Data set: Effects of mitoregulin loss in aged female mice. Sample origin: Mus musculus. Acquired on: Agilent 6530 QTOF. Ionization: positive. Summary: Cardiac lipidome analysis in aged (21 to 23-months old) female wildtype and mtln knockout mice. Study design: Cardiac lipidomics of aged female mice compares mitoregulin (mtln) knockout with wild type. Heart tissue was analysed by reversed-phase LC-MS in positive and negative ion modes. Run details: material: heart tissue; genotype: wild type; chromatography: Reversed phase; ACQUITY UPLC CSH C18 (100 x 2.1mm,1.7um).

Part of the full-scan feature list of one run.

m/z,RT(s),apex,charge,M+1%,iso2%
558.380,55,2.8e3,-,-,-
755.434,55,2.5e3,-,-,-
596.271,55,2.5e3,-,-,-
618.313,55,2.4e3,-,-,-
476.319,55,1.9e3,-,-,-
462.246,55,1.9e4,1,28,-
314.230,55,6.5e3,-,-,-
444.248,55,5.7e3,-,-,-
465.306,55,3.7e3,-,-,-
433.260,55,3.7e3,-,-,-
274.189,55,2.7e3,-,-,-
200.165,55,2.5e3,-,-,-
208.061,55,2.5e3,-,-,-
341.245,55,2.4e3,-,-,-
295.866,55,2.1e3,-,-,-
403.931,56,1.3e4,-,-,-
257.683,56,8.6e3,-,-,-
277.104,56,7.0e3,-,-,-
384.584,56,6.9e3,-,-,-
539.387,56,6.0e3,-,-,-
256.193,56,5.1e3,-,-,-
533.368,56,4.7e3,2,62,-
245.195,56,4.6e3,-,-,-
216.193,56,4.3e3,-,-,-
393.246,56,3.8e3,-,-,-
283.166,56,3.2e3,-,-,-
466.275,56,3.1e3,-,-,-
112.087,56,2.7e3,-,-,-
448.232,56,2.7e3,-,-,-
785.480,56,2.2e3,-,-,-
426.783,56,2.2e3,-,-,-
179.063,57,2.5e4,1,12,-
226.180,57,2.4e4,1,17,-
282.147,57,9.3e3,-,-,-
581.380,57,6.8e3,1,36,-
280.189,57,6.7e3,3,52,-
423.260,57,5.1e3,-,-,-
671.414,57,3.9e3,-,-,-
593.332,57,3.3e3,-,-,-
456.188,57,3.3e3,-,-,-
